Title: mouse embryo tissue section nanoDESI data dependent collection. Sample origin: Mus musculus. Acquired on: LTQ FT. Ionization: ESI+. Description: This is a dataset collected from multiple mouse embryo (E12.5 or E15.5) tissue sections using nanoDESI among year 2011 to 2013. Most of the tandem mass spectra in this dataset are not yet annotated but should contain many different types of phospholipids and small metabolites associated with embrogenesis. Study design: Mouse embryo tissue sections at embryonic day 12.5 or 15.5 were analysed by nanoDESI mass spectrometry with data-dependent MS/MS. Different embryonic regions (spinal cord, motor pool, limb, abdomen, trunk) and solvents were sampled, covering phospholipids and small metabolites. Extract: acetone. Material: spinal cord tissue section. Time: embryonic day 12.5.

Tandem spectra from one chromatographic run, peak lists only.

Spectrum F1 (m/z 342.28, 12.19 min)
# Peak m/z,int
180.05,28
186.14,14
192.13,20
194.19,21
196.15,22
201.95,68
208.03,31
210.09,21
216.18,31
225.37,16
226.16,19
230.18,27
239.25,27
252.01,24
253.09,27
263.28,26
264.23,27
265.31,17
266.16,25
281.36,20
282.30,19
283.22,69
284.15,52
285.16,22
294.55,14
297.17,100
323.18,50
324.27,56

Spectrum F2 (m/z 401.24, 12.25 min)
# Peak m/z,int
186.23,29
196.25,17
202.03,86
204.18,20
207.08,17
216.16,18
232.15,16
237.11,21
238.21,17
246.12,17
252.94,70
259.99,16
276.18,29
287.10,19
288.09,30
289.12,51
297.24,38
311.26,25
327.08,39
333.15,23
341.25,67
342.24,43
343.07,84
355.25,100
356.21,39
357.02,16
382.05,30
383.16,28

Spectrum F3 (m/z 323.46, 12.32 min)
# Peak m/z,int
151.31,12
176.16,14
180.21,29
191.46,20
192.19,31
195.99,23
206.93,22
208.06,20
210.05,19
211.28,11
223.26,11
234.11,11
235.16,12
245.14,37
247.06,11
249.13,48
250.16,13
251.17,34
263.12,25
264.23,30
265.14,34
266.15,36
277.28,10
279.13,17
293.30,36
304.42,26
305.18,100
306.15,29

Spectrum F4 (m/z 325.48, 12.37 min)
# Peak m/z,int
151.14,26
176.17,39
185.82,44
192.11,27
194.10,40
200.19,27
207.24,29
208.11,30
209.16,26
210.09,41
223.22,43
236.14,39
237.17,63
247.15,63
250.18,46
251.14,47
252.17,32
253.15,41
264.18,27
265.17,64
266.10,100
267.14,76
268.18,67
279.16,30
281.07,31
306.13,82
307.19,69
308.12,29

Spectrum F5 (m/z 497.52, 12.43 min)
# Peak m/z,int
202.11,24
260.20,23
275.24,29
341.22,22
348.90,39
350.03,43
364.06,33
364.89,100
366.21,26
369.05,24
370.04,84
383.98,49
385.20,55
405.91,24
406.88,80
419.19,25
422.17,41
423.03,82
424.01,23
437.28,82
438.26,35
439.22,25
451.94,26
453.28,26
454.33,28
478.29,36
479.28,59
480.28,32

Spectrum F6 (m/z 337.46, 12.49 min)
# Peak m/z,int
167.03,100
191.14,32
196.03,15
208.02,17
209.08,31
210.08,23
220.98,25
222.10,16
224.97,17
226.07,30
247.21,20
249.24,25
259.17,22
261.26,29
262.13,22
263.07,39
264.14,21
265.16,32
277.04,60
278.25,51
279.25,53
280.18,30
291.20,25
293.23,25
305.12,16
318.47,37
319.22,87
320.21,19

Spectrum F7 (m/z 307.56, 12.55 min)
# Peak m/z,int
164.16,28
166.31,15
175.06,65
176.12,30
180.15,58
191.05,12
192.17,29
195.39,26
196.17,30
208.20,20
210.21,15
221.31,11
229.20,14
232.14,18
233.12,28
234.15,13
235.10,30
247.11,22
248.12,31
249.13,50
250.15,68
263.21,46
264.36,13
275.13,13
277.20,11
288.34,25
289.19,100
290.30,39

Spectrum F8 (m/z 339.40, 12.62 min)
# Peak m/z,int
166.82,54
186.13,72
191.18,34
192.13,75
201.96,27
207.19,57
208.14,82
211.21,20
222.99,47
224.10,41
226.13,28
227.02,20
234.11,50
237.31,22
249.12,22
251.09,55
261.21,56
265.11,100
267.24,36
279.20,36
280.16,78
281.19,66
293.26,29
295.20,32
309.17,40
320.25,68
321.24,42
322.21,23

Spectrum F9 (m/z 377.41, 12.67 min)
# Peak m/z,int
167.07,10
192.11,15
207.06,31
208.09,23
230.06,31
234.29,27
237.19,13
246.15,23
262.06,12
264.06,24
265.10,35
266.08,12
287.14,13
299.15,31
302.98,10
303.94,16
305.08,17
317.15,12
318.18,22
319.14,100
320.18,25
331.19,58
332.18,20
333.16,27
339.02,11
358.26,13
359.26,19
360.16,14

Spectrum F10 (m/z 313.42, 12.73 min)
# Peak m/z,int
150.98,8
166.16,7
179.98,9
186.08,15
188.18,7
196.23,4
201.98,100
208.07,5
209.13,5
210.11,6
214.27,5
216.19,6
224.22,7
235.13,13
238.09,6
239.12,8
253.15,9
254.21,16
255.27,10
266.23,4
267.16,4
269.16,5
270.11,4
271.17,14
275.05,7
294.10,10
295.12,7
296.19,10

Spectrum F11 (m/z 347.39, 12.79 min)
# Peak m/z,int
194.02,16
200.12,15
206.06,30
207.14,42
208.11,26
220.12,26
222.18,33
232.19,29
234.14,34
235.13,41
236.06,21
249.13,16
250.21,18
259.16,17
274.31,15
275.15,100
276.28,25
287.20,29
288.17,61
289.19,44
290.18,28
301.08,29
302.40,26
303.16,53
304.01,22
328.30,23
329.14,31
330.15,22

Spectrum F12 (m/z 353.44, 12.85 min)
# Peak m/z,int
166.36,14
167.03,36
191.08,16
201.98,16
207.07,100
209.20,14
210.18,17
223.13,19
225.20,13
226.09,15
237.14,24
238.21,36
242.09,33
250.15,59
265.12,30
275.15,17
278.25,12
279.17,27
280.08,24
281.10,12
293.17,25
294.29,17
295.15,28
296.22,34
307.16,23
334.14,20
335.13,29
336.16,14

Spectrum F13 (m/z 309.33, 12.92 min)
# Peak m/z,int
135.23,12
162.32,7
166.09,100
167.07,9
180.14,10
188.14,8
192.25,9
193.11,8
194.14,8
196.05,12
207.18,8
210.17,8
220.18,8
221.16,18
231.16,8
234.28,10
235.14,12
236.14,9
237.12,18
248.27,11
249.27,17
250.21,32
251.21,35
252.14,10
263.25,10
290.19,21
291.22,23
292.24,9

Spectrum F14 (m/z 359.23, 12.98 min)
# Peak m/z,int
186.16,15
191.11,12
196.00,31
202.08,46
207.17,17
225.97,22
228.09,9
230.22,10
243.20,10
245.90,34
247.13,41
248.11,10
255.27,16
260.17,10
261.12,32
271.25,9
281.11,12
299.27,21
300.28,17
301.20,35
302.26,12
312.13,9
313.22,100
314.16,37
315.16,16
323.03,20
340.21,14
341.09,11

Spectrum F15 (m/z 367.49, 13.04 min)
# Peak m/z,int
180.11,18
196.07,16
202.01,28
204.11,42
223.19,14
236.12,10
237.18,11
242.15,18
251.01,19
252.07,13
254.28,12
276.97,11
279.19,22
289.07,22
291.17,9
292.14,13
293.11,15
307.15,27
308.18,22
309.23,34
310.23,14
321.15,10
322.36,10
323.10,27
331.11,10
348.24,20
349.16,100
350.16,17

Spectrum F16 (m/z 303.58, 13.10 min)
# Peak m/z,int
113.04,16
151.15,14
156.24,25
162.10,19
167.16,18
176.17,19
177.19,14
178.15,27
186.06,20
191.16,84
192.15,80
205.23,14
206.25,17
207.19,13
225.20,47
229.90,20
231.16,100
243.19,44
244.09,62
245.12,60
246.12,66
256.21,37
257.22,19
259.02,85
266.17,14
284.21,30
285.35,29
286.22,60

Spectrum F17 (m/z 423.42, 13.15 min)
# Peak m/z,int
201.98,18
223.12,17
236.08,21
253.10,15
260.03,22
265.08,19
275.90,21
279.38,16
280.26,15
291.12,18
294.05,16
295.20,18
307.24,18
321.20,15
332.41,15
333.09,31
348.82,79
350.04,15
351.13,21
363.22,66
364.33,100
365.08,79
376.17,26
377.15,26
379.13,41
393.28,40
405.23,38
406.27,17

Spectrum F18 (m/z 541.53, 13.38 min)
# Peak m/z,int
180.14,32
261.36,33
286.05,33
296.19,43
376.61,45
377.22,47
379.04,32
392.96,35
406.63,39
407.94,37
409.06,80
409.91,49
412.07,34
413.04,65
414.14,49
428.15,47
429.21,43
430.09,41
464.20,31
466.23,55
467.30,34
468.09,38
481.36,90
483.28,100
496.59,40
497.26,68
498.26,31
523.36,51

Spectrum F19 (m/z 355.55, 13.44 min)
# Peak m/z,int
167.02,29
186.12,59
192.09,29
193.10,21
202.05,100
207.01,28
208.07,80
209.13,34
222.98,65
223.98,18
249.62,22
250.29,41
251.16,39
252.11,16
267.15,24
277.18,63
280.09,27
281.07,25
282.08,16
283.27,20
295.14,17
296.22,52
297.10,46
298.13,28
309.05,25
336.13,17
337.29,46
338.08,31

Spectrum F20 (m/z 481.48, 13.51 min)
# Peak m/z,int
226.28,28
277.26,28
296.10,42
348.94,72
352.08,25
353.06,63
354.00,35
365.01,77
368.08,59
369.08,27
369.99,69
378.51,24
391.11,52
393.18,61
405.18,31
406.44,52
407.29,89
408.30,56
421.28,52
422.24,40
423.18,100
424.28,55
435.19,32
436.15,45
437.13,47
462.35,49
463.30,45
481.43,32

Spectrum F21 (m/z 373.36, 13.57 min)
# Peak m/z,int
186.10,13
201.90,100
204.06,28
207.15,11
208.14,12
209.08,14
210.03,18
223.18,13
226.13,33
242.13,22
246.12,18
255.20,9
259.92,18
261.01,20
262.07,13
275.10,9
283.27,13
295.22,21
297.29,13
298.26,10
313.17,67
314.12,31
315.24,19
328.14,14
329.08,16
354.23,9
355.16,16
356.09,13

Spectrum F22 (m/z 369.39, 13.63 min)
# Peak m/z,int
180.23,9
202.08,33
207.07,100
216.12,12
222.02,11
223.11,57
225.23,11
241.33,14
242.18,14
253.12,13
267.15,10
280.20,9
281.20,15
291.15,45
293.36,11
295.17,12
296.16,28
297.18,9
309.14,23
310.14,27
311.25,31
312.13,14
324.26,14
325.24,12
333.15,9
350.10,23
351.22,34
352.27,12

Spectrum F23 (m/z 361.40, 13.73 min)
# Peak m/z,int
151.10,10
167.07,11
192.04,36
207.11,22
208.14,21
214.23,15
230.03,25
233.03,11
234.26,11
236.22,12
248.33,16
249.15,27
262.21,12
270.85,12
283.22,13
287.06,11
289.28,13
301.32,23
302.14,52
303.13,100
304.20,41
314.18,16
315.19,22
316.40,19
317.17,24
342.06,13
343.15,27
344.31,9

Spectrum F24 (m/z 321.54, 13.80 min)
# Peak m/z,int
151.16,50
166.14,28
178.13,72
180.08,24
191.24,25
193.08,26
194.00,20
204.16,40
206.26,21
208.09,29
210.04,100
221.29,36
222.20,31
223.15,19
232.11,20
243.08,35
246.03,32
247.07,27
249.30,54
261.17,40
262.22,49
263.18,40
264.14,44
276.13,48
277.24,23
302.16,32
303.22,57
304.21,22

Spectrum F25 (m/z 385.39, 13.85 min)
# Peak m/z,int
166.24,16
186.12,15
196.12,14
201.99,34
222.41,21
223.07,100
242.21,14
253.06,18
253.99,15
260.13,18
270.27,15
273.14,19
274.14,20
283.14,14
297.17,16
306.45,26
307.25,33
310.30,14
325.39,12
326.12,16
327.13,38
328.10,14
340.26,13
341.20,15
349.05,17
366.14,16
367.19,22
368.18,31

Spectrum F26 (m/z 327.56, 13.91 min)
# Peak m/z,int
116.29,20
180.18,52
185.99,21
195.37,11
196.08,36
200.19,10
201.96,100
208.07,27
212.12,55
237.01,10
238.09,11
239.15,14
249.23,61
251.13,13
252.13,12
253.07,37
254.23,11
255.17,13
267.14,25
268.17,36
269.18,29
270.17,23
281.25,12
283.02,19
291.03,15
308.18,20
309.17,23
310.16,11

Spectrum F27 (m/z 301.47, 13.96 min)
# Peak m/z,int
116.36,8
140.20,6
154.14,25
162.21,13
167.10,27
169.05,7
170.11,22
176.19,11
181.16,6
186.08,10
197.23,12
211.01,10
213.10,10
223.17,56
225.03,8
226.18,12
227.10,10
231.27,25
241.11,12
242.14,24
243.13,41
244.10,18
255.14,100
256.16,13
257.24,9
271.94,9
282.21,18
283.20,11

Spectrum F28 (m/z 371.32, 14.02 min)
# Peak m/z,int
116.33,8
185.92,15
202.03,100
204.12,10
207.05,62
208.05,25
209.13,12
223.00,50
224.05,15
225.10,7
242.03,14
258.06,8
259.16,10
283.11,11
292.16,7
293.18,18
296.07,28
297.14,8
311.23,18
312.14,14
313.15,13
314.12,11
324.08,7
325.19,10
327.15,7
352.14,9
353.16,7
354.07,13

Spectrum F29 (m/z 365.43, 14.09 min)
# Peak m/z,int
196.18,13
202.07,100
207.06,17
221.14,15
222.25,14
223.12,10
235.48,12
236.26,8
236.98,13
246.18,13
249.22,11
251.16,10
253.04,12
274.96,53
277.26,9
289.20,8
290.23,10
291.16,13
293.25,8
305.20,18
306.19,15
307.11,21
318.25,8
320.19,15
329.17,8
346.19,8
347.14,29
348.14,11

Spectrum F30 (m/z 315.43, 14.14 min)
# Peak m/z,int
135.22,9
167.11,24
169.24,11
170.13,18
176.18,24
178.25,10
184.22,11
190.21,12
196.13,9
202.09,14
203.33,23
204.03,41
215.16,13
216.27,9
237.00,100
240.15,11
241.03,10
242.01,34
245.15,10
255.18,57
256.23,30
257.16,25
258.15,21
270.21,9
271.08,15
272.14,12
296.12,15
297.20,13

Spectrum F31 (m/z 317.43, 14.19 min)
# Peak m/z,int
167.04,13
170.15,100
176.19,25
178.25,12
186.07,91
190.21,11
192.07,25
201.96,57
205.17,11
206.27,12
207.17,11
218.98,11
239.14,51
242.17,12
243.43,9
256.25,14
257.23,10
258.24,22
259.14,70
260.13,33
271.16,12
272.15,12
273.15,14
274.23,27
288.23,10
298.23,14
299.18,18
300.23,12

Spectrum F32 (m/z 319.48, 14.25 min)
# Peak m/z,int
166.17,10
167.02,10
180.20,10
187.19,9
192.11,29
193.11,9
201.97,25
204.05,11
207.00,46
208.00,46
217.12,15
220.29,10
221.14,10
222.18,11
231.11,18
241.03,78
246.11,19
247.13,8
259.00,11
260.08,30
261.13,36
262.21,23
273.15,13
274.22,20
275.14,100
276.23,18
301.09,22
302.22,15

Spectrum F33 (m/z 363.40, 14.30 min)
# Peak m/z,int
192.15,20
207.15,27
210.07,26
216.15,15
220.22,19
223.17,17
231.12,28
232.13,19
235.17,19
236.08,21
248.11,15
249.97,19
261.17,30
273.11,14
275.22,34
285.25,13
289.09,13
291.14,26
303.19,33
304.19,34
305.14,53
317.19,30
319.19,100
320.14,15
333.23,13
344.22,15
345.20,28
346.17,15

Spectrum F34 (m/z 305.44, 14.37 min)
# Peak m/z,int
135.21,22
162.16,21
164.06,17
166.13,62
178.24,25
186.08,21
189.24,16
190.24,23
192.11,73
193.19,52
194.03,30
206.24,19
208.26,17
216.05,18
220.14,20
222.18,49
227.10,80
230.21,17
232.14,33
233.40,17
245.23,37
246.14,100
247.20,100
248.24,49
261.08,26
286.10,42
287.29,90
288.26,34

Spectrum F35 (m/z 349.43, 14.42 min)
# Peak m/z,int
166.26,6
180.16,10
186.05,15
201.96,100
203.08,7
206.25,11
207.26,8
220.43,6
222.02,15
223.06,9
230.00,12
232.21,6
234.20,11
237.07,12
251.14,6
259.02,30
261.21,9
273.04,6
276.06,12
277.20,6
289.42,12
290.21,11
291.23,16
292.25,7
303.17,7
305.26,10
331.22,15
332.17,10

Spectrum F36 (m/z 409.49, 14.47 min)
# Peak m/z,int
202.00,37
207.21,31
222.42,19
223.08,31
246.05,34
262.14,17
278.11,31
280.19,32
294.21,25
296.10,29
297.05,19
298.02,31
305.28,16
311.24,21
321.25,26
323.25,21
331.22,25
335.17,35
336.01,19
347.43,20
348.88,73
350.25,31
351.14,26
363.37,16
364.37,29
373.01,21
390.09,17
391.18,100

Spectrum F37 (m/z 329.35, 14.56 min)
# Peak m/z,int
116.34,11
182.06,10
185.17,9
186.20,11
190.11,10
196.05,24
197.01,12
201.92,100
204.09,15
213.33,11
214.24,8
217.03,9
225.17,8
229.16,15
232.10,8
239.13,11
250.23,14
251.13,65
253.11,8
255.18,16
269.39,10
270.12,19
271.17,19
272.12,10
283.28,16
285.13,8
310.19,9
312.27,12

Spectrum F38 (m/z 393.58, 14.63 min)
# Peak m/z,int
201.91,40
207.15,52
208.06,26
223.10,53
246.00,54
247.07,26
250.21,67
262.06,38
265.14,35
278.10,26
280.04,100
281.06,81
282.14,50
291.26,26
303.22,26
305.25,30
319.16,37
320.11,44
321.23,44
333.04,84
334.20,55
335.16,95
347.21,30
349.14,38
355.06,38
374.19,32
375.27,45
376.24,28

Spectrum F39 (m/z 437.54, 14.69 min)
# Peak m/z,int
223.14,100
226.18,50
251.43,34
263.18,32
275.18,36
291.21,43
295.34,42
296.14,35
305.26,54
306.25,29
307.14,33
311.16,30
321.21,40
347.22,37
349.06,61
363.09,58
364.20,37
365.23,54
377.13,89
378.26,86
379.21,49
380.36,43
391.11,37
392.17,37
393.17,38
401.03,30
418.55,38
419.40,56

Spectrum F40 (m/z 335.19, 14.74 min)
# Peak m/z,int
179.93,25
188.11,31
193.24,21
194.24,20
201.99,78
203.28,29
204.02,53
207.09,100
208.10,19
209.12,40
222.27,33
223.11,41
236.17,22
237.21,28
259.15,21
260.16,21
261.09,37
262.11,23
263.20,35
275.27,46
276.26,59
277.25,80
288.26,29
289.17,19
290.22,26
291.18,30
316.13,35
317.13,77

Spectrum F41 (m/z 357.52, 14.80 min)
# Peak m/z,int
186.12,56
192.17,42
201.95,48
204.01,31
208.13,100
210.14,86
223.05,54
225.98,78
229.20,34
242.12,25
245.13,46
246.02,45
250.06,34
251.08,43
252.06,30
255.21,25
269.20,31
279.17,95
281.09,29
283.13,43
297.20,38
298.19,56
299.12,84
300.09,34
311.34,37
313.16,28
339.20,41
340.07,29

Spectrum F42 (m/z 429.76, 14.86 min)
# Peak m/z,int
151.07,34
185.95,46
202.11,38
207.13,38
242.09,52
275.94,35
280.10,77
282.14,32
286.30,32
289.19,39
296.99,32
298.11,36
300.73,80
313.58,52
317.03,43
327.07,29
339.16,51
351.09,100
354.17,42
354.98,73
355.98,34
369.42,84
370.70,96
371.41,69
372.13,36
385.23,48
393.35,48
411.19,47

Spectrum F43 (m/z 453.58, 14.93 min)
# Peak m/z,int
185.96,31
223.12,53
235.06,32
242.15,28
249.17,38
291.11,62
296.23,39
309.39,43
313.88,37
322.03,35
326.29,33
337.16,56
340.04,34
341.06,30
348.22,30
363.13,43
364.48,32
365.17,48
375.30,100
377.07,43
379.19,62
380.35,46
392.20,42
393.27,50
394.15,97
395.37,56
407.14,30
435.21,100

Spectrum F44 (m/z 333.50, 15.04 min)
# Peak m/z,int
170.11,10
180.15,7
186.03,58
187.04,6
188.12,6
192.12,12
201.99,100
206.14,9
207.15,8
209.12,8
218.22,8
220.31,6
221.16,6
222.16,7
240.37,12
243.10,10
255.18,7
261.21,7
273.11,8
274.18,16
275.11,47
276.23,14
287.18,41
288.22,14
289.11,9
305.22,6
315.15,9
316.24,8

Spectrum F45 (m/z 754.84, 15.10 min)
# Peak m/z,int
549.46,4
571.41,33
572.53,11
694.73,16
695.40,100
696.39,32

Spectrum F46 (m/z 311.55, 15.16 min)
# Peak m/z,int
154.25,7
164.13,9
180.15,22
181.12,11
183.25,18
185.98,100
192.10,40
195.03,14
196.10,15
209.22,6
222.41,8
223.14,29
225.19,8
233.24,28
236.23,10
237.08,27
238.32,8
239.17,8
251.16,20
252.03,8
253.11,28
254.27,18
265.18,17
268.19,7
274.97,20
292.27,12
293.25,19
294.31,12
